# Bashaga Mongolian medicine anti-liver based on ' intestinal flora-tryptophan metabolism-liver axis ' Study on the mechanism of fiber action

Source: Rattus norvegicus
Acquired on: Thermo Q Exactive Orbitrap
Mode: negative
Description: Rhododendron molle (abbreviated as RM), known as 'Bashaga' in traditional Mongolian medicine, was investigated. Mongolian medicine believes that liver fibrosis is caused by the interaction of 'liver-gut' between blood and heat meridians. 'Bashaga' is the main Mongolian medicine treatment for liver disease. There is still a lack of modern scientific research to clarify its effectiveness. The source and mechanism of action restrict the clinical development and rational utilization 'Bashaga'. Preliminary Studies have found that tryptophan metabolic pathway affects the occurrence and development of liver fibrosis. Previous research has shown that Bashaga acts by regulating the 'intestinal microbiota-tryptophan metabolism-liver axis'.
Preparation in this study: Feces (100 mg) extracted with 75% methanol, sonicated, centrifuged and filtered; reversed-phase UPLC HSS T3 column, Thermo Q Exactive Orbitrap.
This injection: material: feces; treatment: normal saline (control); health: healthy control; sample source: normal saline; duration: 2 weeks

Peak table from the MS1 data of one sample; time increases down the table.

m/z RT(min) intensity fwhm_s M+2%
418.9154 11.05 6.7e4 54 -
117.0180 11.05 5.7e4 23 -
157.0108 11.05 2.5e4 11 -
490.1515 11.09 2.2e5 9 -
194.9051 11.09 1.9e5 9 -
137.0233 11.09 1.9e5 49 -
115.9152 11.09 1.6e5 34 -
363.9875 11.09 1.6e5 13 -
134.8881 11.09 1.4e5 23 -
279.0096 11.09 1.4e5 13 -
120.8955 11.09 1.3e5 11 -
221.0814 11.09 1.3e5 28 -
483.2424 11.09 1.2e5 15 -
222.0016 11.09 9.1e4 13 -
173.9253 11.09 8.7e4 17 -
136.0254 11.09 7.7e4 9 -
691.3870 11.09 7.1e4 13 -
302.9571 11.09 7.0e4 26 -
157.9697 11.09 6.0e4 17 -
195.9053 11.09 5.4e4 11 -
384.9356 11.09 5.1e4 11 -
196.0250 11.09 4.8e4 13 -
207.1020 11.09 4.5e4 23 -
429.8199 11.09 3.5e4 39 -
407.2570 11.09 3.0e4 13 -
200.9541 11.09 2.8e4 34 -
360.9161 11.09 2.3e4 56 -
131.0702 11.09 2.0e4 30 -
530.3104 11.13 2.0e5 6 -
152.8855 11.13 1.9e5 11 -
513.3197 11.13 1.9e5 6 -
220.8460 11.13 6.5e4 32 -
301.0332 11.13 6.1e4 19 -
167.8358 11.13 6.0e4 8 -
266.9847 11.13 5.9e4 21 -
503.8934 11.13 5.8e4 21 -
369.2108 11.13 5.0e4 11 -
183.9336 11.13 4.9e4 28 -
455.9221 11.13 4.8e4 34 -
122.0342 11.13 2.0e4 15 -
222.8404 11.16 3.8e5 47 -
155.8646 11.16 1.2e5 51 -
310.8418 11.16 1.1e5 17 -
428.3168 11.16 1.1e5 9 -
459.8574 11.16 8.5e4 43 -
467.8434 11.16 4.4e4 21 -
302.8070 11.16 2.7e4 32 -
144.0192 11.16 1.8e4 17 -
387.9347 11.20 1.2e5 39 -
297.9653 11.20 9.1e4 30 -
199.9111 11.20 6.6e4 19 -
314.8349 11.20 5.6e4 32 -
393.8432 11.20 5.4e4 26 -
102.9366 11.20 5.3e4 45 -
425.8771 11.20 4.9e4 30 -
535.9078 11.20 2.6e4 13 -
353.1638 11.23 2.9e5 13 -
115.9236 11.23 2.8e5 43 -
146.9207 11.23 2.7e5 15 -
102.9307 11.23 2.4e5 54 -
431.1895 11.23 2.3e5 15 -
523.0709 11.23 2.2e5 6 -
499.3101 11.23 1.5e5 15 -
202.9056 11.23 1.4e5 64 -
116.9315 11.23 1.3e5 21 -
328.0522 11.23 1.1e5 17 -
452.8961 11.23 1.0e5 26 -
516.1667 11.23 9.7e4 9 -
130.9279 11.23 9.6e4 51 -
160.9345 11.23 9.5e4 11 -
214.9528 11.23 8.8e4 32 -
329.0282 11.23 7.7e4 15 -
435.9056 11.23 7.5e4 43 -
404.9248 11.23 4.2e4 26 -
115.9152 11.27 2.3e5 15 -
525.3251 11.27 9.9e4 13 -
163.0251 11.27 3.1e4 17 -
461.8543 11.27 2.1e4 17 -
197.8073 11.30 2.3e5 32 -
195.8102 11.30 1.9e5 28 -
253.7936 11.30 1.6e5 17 -
399.8561 11.30 1.2e5 19 -
199.8043 11.30 1.1e5 13 -
220.8215 11.30 8.2e4 9 -
204.9239 11.30 7.2e4 30 -
285.8417 11.30 4.5e4 11 -
153.8675 11.34 2.1e5 41 -
374.8797 11.34 1.3e5 36 -
121.9428 11.34 1.2e5 49 -
394.3323 11.34 8.1e4 13 -
357.8895 11.34 7.7e4 21 -
376.8768 11.34 7.0e4 26 -
220.8724 11.34 6.9e4 30 -
216.8799 11.38 3.8e5 26 -
309.1742 11.38 3.5e5 11 -
133.9224 11.38 2.0e5 51 -
465.3582 11.38 1.6e5 8 -
148.9691 11.38 1.5e5 90 -
521.2579 11.38 1.3e5 9 -
163.9110 11.38 1.1e5 19 -
285.9667 11.38 1.1e5 11 -
654.4588 11.38 1.1e5 9 -
147.9619 11.38 1.0e5 21 -
169.8331 11.38 7.9e4 15 -
202.9284 11.38 7.7e4 11 -
544.8348 11.38 7.3e4 38 -
180.8412 11.38 7.3e4 19 -
182.9185 11.38 7.2e4 21 -
511.3096 11.41 4.0e5 13 -
115.9154 11.41 2.8e5 21 -
138.8890 11.41 2.3e5 36 -
589.4469 11.41 2.2e5 26 -
313.1644 11.41 2.1e5 24 -
121.0283 11.41 1.9e5 32 -
248.9216 11.41 1.6e5 32 -
379.1562 11.41 1.4e5 19 -
328.0520 11.41 1.3e5 15 -
176.8425 11.41 1.3e5 17 -
549.0862 11.41 1.2e5 13 -
264.9446 11.41 1.1e5 15 -
115.8870 11.41 1.0e5 19 -
525.2883 11.41 8.6e4 13 -
617.5105 11.41 8.4e4 11 -
194.8548 11.41 7.2e4 11 -
180.9995 11.41 6.9e4 13 -
153.0044 11.41 4.3e4 28 -
442.8671 11.41 4.2e4 38 -
134.9357 11.41 4.0e4 17 -
134.8524 11.41 3.7e4 26 -
400.1475 11.45 2.5e5 6 -
573.4522 11.45 1.5e5 45 -
178.8429 11.45 1.2e5 30 -
356.0473 11.45 1.2e5 15 -
367.9182 11.45 1.1e5 64 -
557.3145 11.45 6.2e4 11 -
158.9382 11.45 3.3e4 30 -
142.9279 11.48 4.0e5 84 -
218.8761 11.48 1.4e5 43 -
115.8859 11.48 8.8e4 58 -
259.9504 11.48 5.9e4 41 -
134.9206 11.48 5.4e4 38 -
178.8393 11.48 4.0e4 17 -
226.8298 11.52 3.0e5 60 -
199.8503 11.52 1.5e5 36 -
463.2890 11.52 1.4e5 47 -
115.9524 11.52 1.2e5 24 -
566.1008 11.52 8.5e4 41 -
397.1493 11.52 7.5e4 23 -
479.0811 11.52 6.1e4 24 -
204.9314 11.52 6.0e4 30 -
218.9007 11.52 3.3e4 49 -
736.0559 11.52 2.8e4 19 -
199.8637 11.52 2.7e4 30 -
267.9279 11.52 2.5e4 11 -
238.8152 11.52 2.1e4 21 -
162.9128 11.55 4.1e5 56 -
235.8196 11.55 3.3e5 41 -
371.8613 11.55 2.5e5 26 -
218.8243 11.55 2.3e5 17 -
456.8390 11.55 1.9e5 39 -
115.9161 11.55 1.6e5 21 -
232.8251 11.55 1.6e5 34 -
286.8837 11.55 1.5e5 26 -
177.9076 11.55 1.4e5 24 -
237.8168 11.55 1.3e5 21 -
268.7791 11.55 7.7e4 21 -
128.9273 11.55 7.7e4 21 -
537.8733 11.55 5.8e4 21 -
339.1996 11.55 5.4e4 13 -
145.9178 11.55 5.3e4 32 -
481.0985 11.55 5.3e4 11 -
228.8534 11.55 5.1e4 9 -
651.0781 11.55 5.0e4 26 -
144.9282 11.55 4.6e4 24 -
520.8836 11.55 2.5e4 9 -
313.8362 11.59 2.3e5 28 -
115.9237 11.59 1.8e5 36 -
481.1238 11.59 1.2e5 28 -
397.8137 11.59 1.2e5 28 -
626.7936 11.59 1.2e5 30 -
244.8484 11.59 1.0e5 19 -
116.9316 11.59 7.1e4 19 -
200.8506 11.59 6.3e4 17 -
411.0937 11.59 5.7e4 11 -
332.9322 11.59 5.2e4 43 -
224.8264 11.59 4.9e4 11 -
227.8300 11.59 4.2e4 34 -
818.7295 11.59 2.7e4 17 -
163.0252 11.59 2.6e4 30 -
231.8990 11.62 5.1e4 23 -
436.9394 11.62 1.9e4 28 -
593.4791 11.66 3.5e5 9 -
198.8637 11.66 2.9e5 30 -
396.1461 11.66 2.9e5 32 -
541.8165 11.66 1.6e5 34 -
485.2826 11.66 1.1e5 49 -
493.7686 11.66 8.5e4 17 -
254.7938 11.66 7.7e4 15 -
596.9642 11.66 6.3e4 9 -
245.0024 11.66 6.2e4 26 -
629.8116 11.66 5.9e4 21 -
567.7686 11.66 5.8e4 15 -
604.2174 11.66 5.7e4 9 -
652.7457 11.66 5.3e4 21 -
467.8436 11.66 4.8e4 28 -
162.0187 11.66 4.5e4 19 -
578.7458 11.66 4.5e4 21 -
285.8418 11.66 2.2e4 21 -
203.9038 11.66 1.5e4 17 -
253.7936 11.70 2.9e5 19 -
255.7908 11.70 1.9e5 19 -
202.8567 11.70 1.5e5 30 -
519.2413 11.70 1.5e5 19 -
495.3145 11.70 7.9e4 13 -
594.9678 11.70 6.9e4 11 -
574.4547 11.70 5.2e4 45 -
655.4614 11.70 4.6e4 30 -
676.4392 11.70 4.5e4 17 -
471.2667 11.70 4.1e4 11 -
663.7234 11.70 2.5e4 15 -
614.9523 11.73 1.0e5 26 -
407.1893 11.77 7.6e4 9 -
711.7708 11.77 6.9e4 41 -
705.8120 11.77 4.3e4 15 -
226.8010 11.77 2.0e4 36 -
171.0190 11.77 2.0e4 32 -
521.2577 11.80 8.0e4 9 -
318.9255 11.80 2.2e4 43 -
115.9247 11.84 1.2e5 17 -
173.9647 11.84 7.3e4 52 -
115.8868 11.84 5.8e4 11 -
119.0237 11.84 4.6e4 41 -
708.9388 11.84 2.1e4 17 -
514.9352 11.84 1.7e4 13 -
366.9399 11.87 3.2e5 19 -
558.9246 11.87 2.3e5 17 -
223.8720 11.87 9.4e4 15 -
261.8390 11.87 5.3e4 13 -
410.1618 11.87 5.2e4 30 -
240.9019 11.87 4.8e4 15 -
714.7889 11.87 4.5e4 32 -
155.0354 11.87 4.3e4 19 -
258.9430 11.87 3.4e4 62 -
903.7066 11.87 2.5e4 17 -
158.9382 11.87 1.7e4 13 -
365.9025 11.91 1.3e5 82 -
100.9596 11.91 1.0e5 43 -
368.9369 11.91 1.0e5 15 -
159.8858 11.91 8.8e4 32 -
243.9109 11.91 8.1e4 34 -
200.9540 11.91 5.6e4 15 -
513.8760 11.91 5.0e4 17 -
200.8855 11.91 2.8e4 52 -
469.8861 11.95 1.9e5 90 -
159.9182 11.95 1.8e5 47 -
186.9050 11.95 1.3e5 47 -
221.8741 11.95 1.2e5 24 -
198.9037 11.95 9.2e4 24 -
560.9214 11.95 8.0e4 15 -
587.8276 11.95 7.5e4 30 -
535.8578 11.95 7.1e4 17 -
450.8804 11.95 7.0e4 82 -
488.8807 11.95 6.7e4 26 -
842.7591 11.95 5.6e4 13 -
527.3049 11.95 5.6e4 15 -
571.4367 11.95 5.2e4 24 -
184.9140 11.95 4.9e4 26 -
575.4676 11.95 4.6e4 21 -
123.9009 11.95 4.4e4 11 -
244.0011 11.95 4.1e4 41 -
143.0353 11.95 4.0e4 11 -
211.0256 11.95 3.6e4 15 -
147.0124 11.95 2.0e4 43 -
994.6986 11.95 1.8e4 17 -
162.9389 11.95 1.5e4 24 -
244.8965 11.98 3.8e5 52 -
249.9967 11.98 2.0e5 90 -
226.9088 11.98 1.4e5 92 -
247.8987 11.98 1.4e5 58 -
245.8897 11.98 1.3e5 49 -
250.8916 11.98 1.2e5 24 -
525.3256 11.98 1.1e5 11 -
118.9256 11.98 1.1e5 28 -
241.8988 11.98 9.8e4 26 -
502.8505 11.98 9.4e4 56 -
199.9011 11.98 8.9e4 52 -
107.9549 11.98 7.7e4 43 -
356.0472 11.98 7.6e4 15 -
188.9032 11.98 6.7e4 19 -
245.8814 11.98 5.4e4 32 -
894.7714 11.98 5.2e4 11 -
195.9053 11.98 4.9e4 13 -
153.0044 11.98 4.8e4 15 -
211.8821 11.98 4.7e4 17 -
233.9476 11.98 4.5e4 39 -
230.8808 11.98 4.5e4 15 -
163.9074 11.98 4.0e4 9 -
144.9193 11.98 2.7e4 21 -
117.0184 11.98 2.6e4 15 -
736.2318 11.98 2.2e4 13 -
137.0094 12.02 1.6e5 30 -
505.2631 12.02 1.6e5 9 -
116.0241 12.02 1.1e5 47 -
566.2767 12.02 1.1e5 13 -
146.9588 12.02 8.3e4 17 -
360.7148 12.02 7.5e4 32 -
672.8049 12.02 6.4e4 19 -
382.9429 12.02 5.2e4 36 -
573.8577 12.02 5.2e4 43 -
356.9566 12.02 5.1e4 34 -
698.9098 12.02 4.8e4 13 -
651.2546 12.02 4.7e4 17 -
232.9400 12.02 2.7e4 28 -
353.2003 12.05 1.4e5 9 -
654.4584 12.05 7.9e4 39 -
511.2733 12.05 6.3e4 11 -
266.0433 12.05 4.8e4 11 -
279.0096 12.05 2.0e4 21 -
450.9299 12.05 1.8e4 13 -
146.0097 12.05 1.3e4 17 -
126.9039 12.09 3.6e5 79 -
417.8727 12.09 7.8e4 47 -
620.8349 12.09 5.7e4 30 -
109.0030 12.09 5.0e4 34 -
190.9373 12.09 4.9e4 9 -
232.8805 12.09 4.1e4 13 -
295.9227 12.09 3.1e4 15 -
521.9171 12.09 1.7e4 24 -
152.9204 12.09 1.4e4 15 -
135.9170 12.09 1.1e4 13 -
220.9481 12.12 2.6e5 52 -
203.0204 12.12 8.4e4 49 -
403.9029 12.12 7.4e4 43 -
517.2262 12.12 7.1e4 9 -
343.9207 12.12 4.4e4 30 -
173.9253 12.12 4.2e4 11 -
214.9528 12.12 3.9e4 26 -
149.0094 12.12 3.1e4 13 -
138.0185 12.12 2.0e4 19 -
117.0191 12.12 1.9e4 19 -
397.1496 12.12 1.5e4 17 -
131.0352 12.16 3.8e4 21 -
248.9730 12.16 3.0e4 11 -
265.1480 12.16 3.0e4 26 -
730.8135 12.16 3.0e4 34 -
194.0101 12.16 2.9e4 47 -
145.0145 12.16 2.7e4 45 -
126.9355 12.16 2.4e4 13 -
133.9985 12.20 4.8e4 39 -
404.9250 12.20 3.7e4 52 -
158.0350 12.20 3.2e4 54 -
106.0398 12.23 1.8e5 9 -
144.0193 12.23 7.5e4 58 -
815.7914 12.23 4.3e4 32 -
622.8504 12.23 3.0e4 30 -
390.9038 12.27 8.1e4 36 -
441.9338 12.27 4.5e4 13 -
234.9718 12.27 3.3e4 13 -
166.0402 12.27 1.5e4 28 -
911.7640 12.30 1.6e5 67 -
305.9262 12.30 5.1e4 11 -
511.3095 12.30 4.4e4 11 -
894.7718 12.30 3.5e4 15 -
168.0195 12.30 3.5e4 13 -
180.8897 12.30 3.3e4 26 -
790.7903 12.30 3.0e4 39 -
147.0189 12.30 2.8e4 19 -
161.0095 12.34 3.7e5 43 -
826.7862 12.34 3.1e5 56 -
197.9057 12.34 2.2e5 58 -
182.9185 12.34 1.8e5 43 -
137.9656 12.34 1.4e5 41 -
243.8889 12.34 1.4e5 60 -
196.0257 12.34 1.4e5 45 -
228.9041 12.34 1.0e5 9 -
121.0031 12.34 8.9e4 39 -
171.0303 12.34 8.5e4 30 -
140.0243 12.34 7.6e4 24 -
139.9282 12.34 7.4e4 22 -
146.0350 12.34 7.3e4 13 -
146.9589 12.34 5.6e4 34 -
757.7813 12.34 5.4e4 9 -
107.0238 12.34 5.3e4 24 -
207.9141 12.34 5.2e4 26 -
167.0353 12.34 5.0e4 22 -
165.9156 12.34 4.9e4 11 -
164.0093 12.34 2.5e4 62 -
172.0143 12.34 2.4e4 30 -
591.1821 12.34 1.8e4 11 -
145.9985 12.34 1.7e4 28 -
106.0034 12.38 1.9e5 49 -
218.9056 12.38 1.6e5 43 -
118.9256 12.38 1.2e5 11 -
132.0191 12.38 1.2e5 34 -
121.9983 12.38 1.1e5 43 -
475.8814 12.38 1.0e5 37 -
141.0196 12.38 9.9e4 56 -
199.0255 12.38 9.1e4 24 -
996.7405 12.38 9.0e4 58 -
593.4779 12.38 7.8e4 13 -
